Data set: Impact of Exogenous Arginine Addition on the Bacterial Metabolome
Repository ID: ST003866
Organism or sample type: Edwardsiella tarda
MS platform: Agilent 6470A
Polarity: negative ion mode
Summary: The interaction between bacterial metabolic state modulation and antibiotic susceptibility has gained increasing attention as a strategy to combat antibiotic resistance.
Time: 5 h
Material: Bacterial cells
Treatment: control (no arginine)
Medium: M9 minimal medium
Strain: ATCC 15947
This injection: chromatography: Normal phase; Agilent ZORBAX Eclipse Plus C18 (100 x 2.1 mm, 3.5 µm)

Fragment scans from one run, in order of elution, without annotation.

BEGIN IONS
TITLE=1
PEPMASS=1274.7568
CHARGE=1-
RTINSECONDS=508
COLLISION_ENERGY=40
140.0105 4
196.0371 9
227.2012 100
228.2049 3
424.2468 99
425.2489 4
END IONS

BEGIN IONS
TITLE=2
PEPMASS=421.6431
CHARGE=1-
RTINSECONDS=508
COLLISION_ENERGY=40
78.9578 27
96.9685 8
110.9842 4
140.0109 5
148.1058 4
152.9945 17
218.7519 16
218.7746 26
218.8100 11
225.1857 35
227.2005 14
253.2172 100
254.2188 12
358.1091 4
END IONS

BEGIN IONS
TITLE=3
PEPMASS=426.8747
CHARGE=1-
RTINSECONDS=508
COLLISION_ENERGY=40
78.9578 24
80.9621 5
140.0105 6
196.0371 9
197.0406 5
198.0416 6
217.8939 6
227.2011 80
228.2045 73
229.2072 100
230.2099 7
END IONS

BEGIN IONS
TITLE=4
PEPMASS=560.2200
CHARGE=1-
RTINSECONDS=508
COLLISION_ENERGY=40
78.9577 20
112.9845 4
140.0107 3
152.9946 16
196.0367 12
227.2010 100
228.2046 7
424.2468 60
492.2336 19
END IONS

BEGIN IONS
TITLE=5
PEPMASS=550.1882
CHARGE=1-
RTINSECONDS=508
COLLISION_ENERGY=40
78.9578 98
99.9244 17
115.9194 15
141.9592 17
152.9947 100
178.8831 19
179.8909 31
180.8988 12
196.8941 30
217.9200 12
227.1996 12
253.2171 46
514.1642 8
550.1864 89
END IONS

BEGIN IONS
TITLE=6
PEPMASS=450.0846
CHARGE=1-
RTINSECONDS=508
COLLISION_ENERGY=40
78.9578 3
253.2175 100
254.2204 3
END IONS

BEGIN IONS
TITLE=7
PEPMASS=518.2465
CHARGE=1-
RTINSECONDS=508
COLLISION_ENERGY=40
78.9576 6
152.9946 4
253.2168 100
450.2611 37
END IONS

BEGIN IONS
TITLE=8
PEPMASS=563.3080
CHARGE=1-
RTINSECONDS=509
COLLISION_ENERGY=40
78.9577 23
96.9680 5
152.9947 76
217.8506 4
217.8904 3
253.2170 100
546.2794 6
563.3098 56
END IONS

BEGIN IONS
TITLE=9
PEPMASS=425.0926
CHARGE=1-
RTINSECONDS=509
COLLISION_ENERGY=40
78.9578 16
140.0107 4
196.0372 10
227.2015 100
228.2046 45
END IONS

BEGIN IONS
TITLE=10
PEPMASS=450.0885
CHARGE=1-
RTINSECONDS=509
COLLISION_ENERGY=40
78.9577 3
253.2175 100
254.2205 4
END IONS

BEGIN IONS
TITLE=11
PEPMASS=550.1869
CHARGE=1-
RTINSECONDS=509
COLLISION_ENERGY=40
78.9578 100
99.9246 14
115.9194 15
116.9273 10
141.9591 14
152.9947 93
178.8837 19
179.8914 28
180.8996 10
196.8942 33
235.9177 12
253.2170 41
514.1672 18
550.1870 92
END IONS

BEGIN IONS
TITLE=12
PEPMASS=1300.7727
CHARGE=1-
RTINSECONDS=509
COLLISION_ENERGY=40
140.0106 5
196.0368 8
214.0472 4
227.2010 100
228.2039 5
253.2169 71
424.2466 89
425.2496 5
450.2620 60
451.2636 3
END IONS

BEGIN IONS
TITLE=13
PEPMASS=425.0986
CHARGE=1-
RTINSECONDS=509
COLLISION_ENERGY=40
78.9578 18
140.0107 5
196.0372 12
227.2015 100
228.2046 53
END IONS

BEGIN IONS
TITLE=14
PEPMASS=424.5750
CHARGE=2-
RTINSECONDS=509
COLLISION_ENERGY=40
78.9577 10
140.0106 4
196.0372 9
227.2014 100
228.2046 4
END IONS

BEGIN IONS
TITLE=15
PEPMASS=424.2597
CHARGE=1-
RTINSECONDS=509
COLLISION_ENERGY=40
78.9578 15
140.0107 5
196.0372 8
227.2014 100
END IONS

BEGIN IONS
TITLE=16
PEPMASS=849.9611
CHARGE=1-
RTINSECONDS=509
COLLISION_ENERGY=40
78.9578 14
140.0105 4
196.0374 9
227.2012 100
228.2046 5
424.2469 64
425.2498 6
END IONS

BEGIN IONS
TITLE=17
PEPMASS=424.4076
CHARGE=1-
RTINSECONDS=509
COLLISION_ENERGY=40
78.9578 13
140.0107 5
196.0371 8
227.2014 100
228.2043 3
END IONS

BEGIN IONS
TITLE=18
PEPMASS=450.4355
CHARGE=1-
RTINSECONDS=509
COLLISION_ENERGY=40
78.9578 3
253.2175 100
254.2204 8
END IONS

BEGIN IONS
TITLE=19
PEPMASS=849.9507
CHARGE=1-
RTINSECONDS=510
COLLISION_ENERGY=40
78.9578 14
140.0108 4
196.0372 10
227.2012 100
228.2043 7
424.2468 74
425.2501 6
END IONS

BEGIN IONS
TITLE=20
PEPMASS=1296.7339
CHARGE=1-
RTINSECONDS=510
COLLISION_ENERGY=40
140.0110 5
196.0372 9
218.7888 3
227.2010 100
424.2468 47
871.4841 39
END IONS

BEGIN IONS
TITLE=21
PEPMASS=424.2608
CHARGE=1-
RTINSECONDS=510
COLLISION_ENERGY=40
78.9578 11
140.0107 4
196.0372 9
227.2014 100
END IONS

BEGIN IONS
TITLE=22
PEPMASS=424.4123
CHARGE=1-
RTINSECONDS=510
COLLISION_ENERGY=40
78.9578 14
140.0106 4
196.0371 8
227.2013 100
228.2046 5
END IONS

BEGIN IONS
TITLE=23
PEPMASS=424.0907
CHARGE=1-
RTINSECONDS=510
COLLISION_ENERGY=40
78.9578 10
140.0106 4
196.0371 8
227.2014 100
END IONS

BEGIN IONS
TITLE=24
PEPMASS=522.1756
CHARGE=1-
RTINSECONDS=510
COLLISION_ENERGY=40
78.9578 72
97.9301 9
139.9648 8
152.9948 100
176.8885 13
177.8963 11
194.8995 22
218.0941 28
227.2007 20
253.2166 28
268.0596 11
381.2062 7
486.1552 11
522.1789 50
END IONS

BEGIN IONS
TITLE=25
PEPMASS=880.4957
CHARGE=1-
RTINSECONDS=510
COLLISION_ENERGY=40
78.9578 8
152.9945 13
158.8839 3
227.2009 100
455.2408 82
474.0143 3
809.4748 4
END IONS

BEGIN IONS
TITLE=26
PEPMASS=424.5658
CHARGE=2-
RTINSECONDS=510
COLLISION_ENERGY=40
78.9578 9
140.0107 4
196.0373 9
227.2014 100
228.2046 6
END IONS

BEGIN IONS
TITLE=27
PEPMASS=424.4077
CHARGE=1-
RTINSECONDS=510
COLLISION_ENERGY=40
78.9578 14
140.0105 4
196.0371 8
227.2013 100
228.2047 5
END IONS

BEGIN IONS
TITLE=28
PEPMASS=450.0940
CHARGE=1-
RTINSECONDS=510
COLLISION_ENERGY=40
78.9578 3
253.2174 100
END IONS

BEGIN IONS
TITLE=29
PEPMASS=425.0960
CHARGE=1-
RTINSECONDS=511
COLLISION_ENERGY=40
78.9578 49
140.0106 12
196.0372 12
227.2012 91
228.2046 100
END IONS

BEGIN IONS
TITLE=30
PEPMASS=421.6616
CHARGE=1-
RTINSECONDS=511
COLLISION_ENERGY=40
78.9579 38
79.0261 4
96.9683 17
110.9838 7
152.9945 19
167.0100 5
218.7592 6
218.7889 23
218.8228 10
225.1861 22
227.2008 25
241.2822 5
253.2168 100
254.2200 8
END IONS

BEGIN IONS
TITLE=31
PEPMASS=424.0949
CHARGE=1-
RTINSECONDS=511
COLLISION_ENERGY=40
78.9578 14
140.0106 5
196.0372 9
227.2013 100
END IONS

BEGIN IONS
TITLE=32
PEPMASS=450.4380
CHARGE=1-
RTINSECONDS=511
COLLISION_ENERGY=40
78.9577 4
253.2174 100
254.2204 7
END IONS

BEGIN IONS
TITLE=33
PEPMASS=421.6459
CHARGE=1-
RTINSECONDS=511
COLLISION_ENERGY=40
78.9577 37
96.9686 16
140.0107 6
146.0372 4
152.9951 21
167.0114 6
218.7555 19
218.7785 30
218.8153 6
225.1851 29
227.2007 22
253.2170 100
254.2197 14
329.7045 5
END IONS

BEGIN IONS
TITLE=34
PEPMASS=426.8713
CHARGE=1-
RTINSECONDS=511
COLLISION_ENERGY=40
78.9578 28
80.9620 6
140.0103 7
196.0371 8
197.0409 6
198.0419 8
227.2011 78
228.2045 71
229.2072 100
230.2095 7
END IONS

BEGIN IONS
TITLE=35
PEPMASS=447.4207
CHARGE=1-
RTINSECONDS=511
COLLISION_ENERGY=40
53.9713 17
59.0657 16
71.9152 18
78.9577 70
124.9333 19
146.9595 25
151.0757 21
174.9547 100
179.0710 25
236.9260 24
242.9436 51
247.2458 17
253.2173 30
END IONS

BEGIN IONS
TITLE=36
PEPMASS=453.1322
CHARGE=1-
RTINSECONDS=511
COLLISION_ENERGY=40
78.9578 9
112.9844 9
140.0106 3
216.0519 3
225.1853 3
227.2013 4
228.2047 6
253.2169 37
254.2204 100
255.2233 68
256.2258 65
END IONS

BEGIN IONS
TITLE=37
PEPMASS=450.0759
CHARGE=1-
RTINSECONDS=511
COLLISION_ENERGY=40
253.2174 100
END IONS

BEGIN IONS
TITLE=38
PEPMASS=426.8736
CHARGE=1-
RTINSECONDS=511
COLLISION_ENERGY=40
78.9578 28
80.9619 6
140.0110 6
196.0370 9
197.0405 6
198.0415 7
218.8062 5
227.2011 80
228.2045 75
229.2072 100
230.2098 6
END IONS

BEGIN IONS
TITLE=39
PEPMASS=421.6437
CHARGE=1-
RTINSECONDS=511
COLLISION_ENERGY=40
78.9577 28
96.9683 18
152.9943 18
167.0091 4
225.1857 20
227.2018 12
253.2169 100
357.3606 4
END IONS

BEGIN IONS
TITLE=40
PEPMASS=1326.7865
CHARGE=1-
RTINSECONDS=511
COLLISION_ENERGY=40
196.0369 3
227.2010 37
253.2170 100
424.2461 30
450.2621 81
451.2648 4
END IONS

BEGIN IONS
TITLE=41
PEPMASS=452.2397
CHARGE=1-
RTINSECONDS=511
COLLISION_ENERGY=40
78.9578 7
227.2010 5
253.2170 63
254.2204 59
255.2233 100
END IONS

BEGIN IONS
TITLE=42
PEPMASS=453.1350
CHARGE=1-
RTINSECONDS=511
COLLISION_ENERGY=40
78.9578 8
112.9843 9
225.1853 3
227.2013 3
228.2045 5
248.9608 3
253.2170 39
254.2205 100
255.2233 68
256.2259 62
END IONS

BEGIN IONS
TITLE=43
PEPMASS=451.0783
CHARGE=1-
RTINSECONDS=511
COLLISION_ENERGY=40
78.9578 7
214.0478 4
253.2175 100
254.2206 52
END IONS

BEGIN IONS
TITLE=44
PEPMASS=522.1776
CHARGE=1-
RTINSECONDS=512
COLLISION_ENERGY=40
78.9577 100
97.9300 11
113.9250 8
139.9645 9
152.9948 85
176.8898 10
177.8964 22
194.8991 28
227.2011 35
253.2170 52
381.2039 9
486.1553 9
504.1680 8
522.1783 62
END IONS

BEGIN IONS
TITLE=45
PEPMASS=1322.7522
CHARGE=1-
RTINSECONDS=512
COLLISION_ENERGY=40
140.0105 6
196.0374 10
218.7716 5
218.7917 7
218.8131 4
227.1751 4
227.2010 100
228.2050 5
253.2167 56
424.2463 45
450.2619 29
871.4878 16
897.5008 43
898.5175 4
END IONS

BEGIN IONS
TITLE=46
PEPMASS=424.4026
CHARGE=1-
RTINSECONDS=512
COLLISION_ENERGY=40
78.9578 12
140.0105 4
196.0372 8
227.2013 100
228.2046 5
END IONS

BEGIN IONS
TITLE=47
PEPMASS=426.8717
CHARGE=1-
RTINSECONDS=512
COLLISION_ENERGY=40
78.9578 26
80.9620 6
140.0105 6
196.0371 7
197.0406 6
198.0414 6
227.2010 75
228.2045 70
229.2071 100
230.2092 6
END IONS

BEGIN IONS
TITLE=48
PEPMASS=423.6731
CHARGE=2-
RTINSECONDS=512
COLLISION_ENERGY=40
78.9578 13
140.0104 5
196.0369 8
218.7823 3
227.2011 100
END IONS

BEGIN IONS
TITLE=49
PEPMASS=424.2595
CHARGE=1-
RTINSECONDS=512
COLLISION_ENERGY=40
78.9578 12
140.0107 4
196.0372 8
227.2014 100
228.2045 3
END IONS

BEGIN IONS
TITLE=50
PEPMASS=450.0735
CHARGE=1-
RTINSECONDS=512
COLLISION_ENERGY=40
78.9578 4
253.2172 100
END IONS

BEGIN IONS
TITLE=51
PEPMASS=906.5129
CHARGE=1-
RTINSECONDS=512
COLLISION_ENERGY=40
78.9575 4
152.9943 14
218.1420 13
218.1688 9
227.2011 100
228.2042 3
253.2165 3
455.2411 85
456.2452 3
END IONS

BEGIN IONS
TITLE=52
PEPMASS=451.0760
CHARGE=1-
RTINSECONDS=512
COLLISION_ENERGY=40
78.9577 6
214.0478 3
253.2177 100
254.2205 39
END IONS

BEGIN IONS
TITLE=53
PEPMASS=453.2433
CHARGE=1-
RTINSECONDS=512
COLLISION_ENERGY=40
78.9578 8
112.9842 12
152.9949 3
225.1868 3
227.2014 5
228.2042 6
248.9600 4
253.2170 35
254.2204 100
255.2233 56
256.2258 75
END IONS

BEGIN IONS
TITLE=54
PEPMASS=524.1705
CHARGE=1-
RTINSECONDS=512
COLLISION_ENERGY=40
78.9578 100
99.9243 16
115.9193 14
141.9590 15
152.9948 67
178.8834 25
179.8912 22
180.8985 9
196.8940 32
227.2011 48
253.2164 15
381.2039 10
488.1502 17
524.1720 85
END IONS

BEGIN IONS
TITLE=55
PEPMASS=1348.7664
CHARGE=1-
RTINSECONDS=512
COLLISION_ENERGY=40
140.0108 3
196.0368 6
214.0481 3
227.2010 44
253.1867 3
253.2169 100
424.2467 15
450.2620 29
696.4293 4
897.4992 31
923.5172 17
END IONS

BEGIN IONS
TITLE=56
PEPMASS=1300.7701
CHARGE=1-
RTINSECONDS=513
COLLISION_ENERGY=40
140.0105 4
196.0370 9
214.0486 3
227.2010 100
228.2037 4
253.2170 64
424.2465 86
425.2496 3
450.2619 61
451.2658 4
END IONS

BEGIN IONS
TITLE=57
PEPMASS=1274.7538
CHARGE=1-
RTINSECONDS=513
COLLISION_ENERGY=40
224.8406 6
224.8680 5
227.2009 99
245.8366 5
424.2462 100
END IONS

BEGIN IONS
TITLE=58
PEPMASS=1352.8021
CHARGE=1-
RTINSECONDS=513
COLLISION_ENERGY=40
223.0002 5
253.1862 4
253.2168 100
254.2219 3
450.2620 84
451.2672 4
END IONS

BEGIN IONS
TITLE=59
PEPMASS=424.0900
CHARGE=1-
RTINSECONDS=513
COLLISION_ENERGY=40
78.9578 15
140.0106 4
196.0372 9
227.2013 100
END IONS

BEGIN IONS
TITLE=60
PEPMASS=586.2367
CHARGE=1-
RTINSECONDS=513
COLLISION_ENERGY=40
78.9578 9
140.0105 3
152.9946 3
196.0375 4
217.7860 9
217.8129 4
227.2009 14
253.2170 100
254.2210 4
424.2477 5
450.2620 51
451.2683 3
518.2477 13
END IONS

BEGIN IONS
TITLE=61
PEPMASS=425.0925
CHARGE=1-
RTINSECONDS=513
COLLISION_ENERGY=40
78.9578 27
140.0106 8
196.0371 12
227.2013 100
228.2047 85
END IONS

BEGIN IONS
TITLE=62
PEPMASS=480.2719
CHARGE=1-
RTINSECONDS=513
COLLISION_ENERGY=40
78.9577 36
140.0109 16
152.9944 19
196.0381 7
227.1759 3
227.2010 100
228.2028 4
237.2208 16
251.2015 22
252.0634 5
252.2047 46
253.2164 10
283.2271 34
480.2724 57
END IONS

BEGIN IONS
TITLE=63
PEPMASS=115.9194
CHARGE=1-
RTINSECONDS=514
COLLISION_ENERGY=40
99.9245 31
100.9244 1
115.9196 100
END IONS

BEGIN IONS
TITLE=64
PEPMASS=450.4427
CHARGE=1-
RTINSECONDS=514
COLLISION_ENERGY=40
78.9578 3
253.2173 100
254.2203 7
END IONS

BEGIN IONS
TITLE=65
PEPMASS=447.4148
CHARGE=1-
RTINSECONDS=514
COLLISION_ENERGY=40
78.9578 27
118.9651 14
146.9597 64
174.9553 100
179.0709 30
242.9427 59
275.2028 12
END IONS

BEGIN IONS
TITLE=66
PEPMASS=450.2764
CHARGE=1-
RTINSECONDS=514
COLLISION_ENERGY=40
78.9578 3
253.2173 100
254.2204 4
END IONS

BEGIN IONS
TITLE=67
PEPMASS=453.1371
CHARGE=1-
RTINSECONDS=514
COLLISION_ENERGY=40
78.9578 10
112.9844 24
152.9950 5
180.9721 6
225.1858 4
227.2000 5
228.2046 8
248.9598 10
253.2171 37
254.2204 100
255.2233 69
256.2259 62
END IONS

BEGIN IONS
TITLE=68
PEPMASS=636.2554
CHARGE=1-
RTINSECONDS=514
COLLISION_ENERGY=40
78.9578 100
96.9683 54
140.0108 5
152.9947 51
171.0050 4
224.8153 3
227.2012 36
381.2041 15
424.2521 4
466.2592 4
538.2706 10
636.2546 30
END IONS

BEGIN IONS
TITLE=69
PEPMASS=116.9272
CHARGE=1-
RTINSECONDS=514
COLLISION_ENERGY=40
99.9245 19
100.9246 4
116.9277 100
END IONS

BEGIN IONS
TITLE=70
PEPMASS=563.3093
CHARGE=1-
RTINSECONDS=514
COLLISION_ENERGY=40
78.9578 47
96.9682 5
152.9948 100
253.2171 86
254.2199 3
309.0854 3
546.2845 11
563.3101 81
END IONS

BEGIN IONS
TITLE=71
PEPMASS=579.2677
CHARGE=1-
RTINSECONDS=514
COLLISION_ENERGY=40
78.9578 60
96.9683 5
152.9947 100
171.0054 3
227.2011 6
381.2043 46
579.2625 8
END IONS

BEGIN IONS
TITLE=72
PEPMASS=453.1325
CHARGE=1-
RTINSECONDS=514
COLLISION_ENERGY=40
78.9578 12
112.9844 40
152.9947 7
180.9717 9
225.1861 5
227.2001 8
228.2042 13
248.9600 13
253.2172 37
254.2203 100
255.2232 64
256.2260 62
END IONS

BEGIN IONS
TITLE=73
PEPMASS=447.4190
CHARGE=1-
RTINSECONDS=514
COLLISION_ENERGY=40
78.9577 13
146.9603 44
149.9432 8
174.9550 100
179.0714 23
196.0364 10
218.2479 73
242.9427 42
242.9896 8
379.7248 10
END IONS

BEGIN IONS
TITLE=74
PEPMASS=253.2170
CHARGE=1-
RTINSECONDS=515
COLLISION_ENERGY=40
221.2662 2
253.2171 100
END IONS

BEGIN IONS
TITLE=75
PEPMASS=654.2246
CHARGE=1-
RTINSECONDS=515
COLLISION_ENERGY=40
78.9578 8
112.9845 15
152.9947 3
196.0366 4
214.0481 4
218.0167 19
253.1859 3
253.2169 100
254.2211 3
450.2618 50
518.2484 23
END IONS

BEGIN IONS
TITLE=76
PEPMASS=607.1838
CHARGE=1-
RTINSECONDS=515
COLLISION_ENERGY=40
78.9578 100
152.9038 8
152.9944 14
163.0161 5
194.9142 15
208.9296 14
218.0820 24
233.9617 31
249.9575 9
265.9528 6
307.9991 99
326.0090 16
351.9891 60
491.2146 14
END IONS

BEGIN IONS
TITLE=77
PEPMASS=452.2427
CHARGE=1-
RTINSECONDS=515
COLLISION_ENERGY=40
78.9578 9
112.9843 4
218.0095 5
227.2012 16
253.2172 65
254.2204 60
255.2234 100
END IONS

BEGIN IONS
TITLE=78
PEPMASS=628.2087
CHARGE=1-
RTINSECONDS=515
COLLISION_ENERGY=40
78.9577 22
112.9841 19
152.9946 15
196.0379 12
227.1753 5
227.2009 100
228.2025 5
424.2462 57
492.2332 26
END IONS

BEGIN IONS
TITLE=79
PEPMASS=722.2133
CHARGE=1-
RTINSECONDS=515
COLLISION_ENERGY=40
53.9803 3
78.9579 11
112.9844 32
117.1535 4
152.9941 5
180.9707 4
220.0297 24
253.2168 100
341.3527 4
434.2376 4
450.2598 36
518.2490 41
586.2383 4
641.1678 5
END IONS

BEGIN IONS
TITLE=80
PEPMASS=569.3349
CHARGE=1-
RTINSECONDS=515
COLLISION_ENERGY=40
78.9578 11
152.9948 16
217.8402 4
253.2170 100
END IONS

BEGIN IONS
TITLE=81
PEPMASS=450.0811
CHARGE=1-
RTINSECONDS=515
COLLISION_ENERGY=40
78.9577 4
253.2172 100
END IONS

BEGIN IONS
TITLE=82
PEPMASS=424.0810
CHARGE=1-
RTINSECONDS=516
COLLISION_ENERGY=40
78.9578 12
140.0107 4
196.0373 8
227.2014 100
END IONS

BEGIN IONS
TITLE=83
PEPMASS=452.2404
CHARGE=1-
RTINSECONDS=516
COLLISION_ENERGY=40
78.9578 12
112.9843 10
140.0106 3
152.9945 5
227.2010 47
248.9608 4
253.2170 61
254.2204 58
255.2233 100
END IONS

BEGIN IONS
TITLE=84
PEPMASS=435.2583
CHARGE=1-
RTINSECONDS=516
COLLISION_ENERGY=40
59.0127 6
71.0126 3
78.9577 8
110.9840 4
167.0105 5
217.7939 9
217.8210 8
227.2010 28
241.2166 36
267.1983 5
267.2325 100
268.2370 4
269.2122 9
435.2523 27
END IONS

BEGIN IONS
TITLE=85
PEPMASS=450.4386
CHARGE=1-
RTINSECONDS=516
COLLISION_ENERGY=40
78.9578 4
253.2172 100
254.2202 6
END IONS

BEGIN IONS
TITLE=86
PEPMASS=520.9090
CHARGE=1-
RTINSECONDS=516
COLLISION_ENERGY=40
78.9577 48
112.9843 82
152.9948 100
180.9723 11
218.1008 14
227.2010 68
228.2042 8
248.9598 35
253.2169 69
254.2197 25
255.2229 31
292.0594 14
316.9477 11
452.2690 22
END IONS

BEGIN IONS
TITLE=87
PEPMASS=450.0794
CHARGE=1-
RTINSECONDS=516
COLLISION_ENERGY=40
78.9577 4
253.2171 100
END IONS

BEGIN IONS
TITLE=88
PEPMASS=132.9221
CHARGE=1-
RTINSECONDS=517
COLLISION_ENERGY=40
100.9323 5
115.9195 100
116.9194 10
117.9174 7
132.9222 11
END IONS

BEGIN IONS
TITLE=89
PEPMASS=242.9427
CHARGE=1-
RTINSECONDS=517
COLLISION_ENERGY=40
118.9648 17
146.9600 77
174.9552 100
END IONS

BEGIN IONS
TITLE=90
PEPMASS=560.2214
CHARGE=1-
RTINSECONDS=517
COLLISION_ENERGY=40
78.9578 27
152.9947 28
196.0371 10
227.2010 100
228.2043 32
424.2466 38
492.2296 13
END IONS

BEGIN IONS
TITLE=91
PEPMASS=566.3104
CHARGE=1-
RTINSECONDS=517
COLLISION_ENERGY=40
78.9577 26
140.0105 3
152.9947 38
196.0372 8
219.2234 6
219.2505 5
227.2003 7
253.2169 100
254.2211 7
450.2624 22
534.2493 4
566.3107 47
END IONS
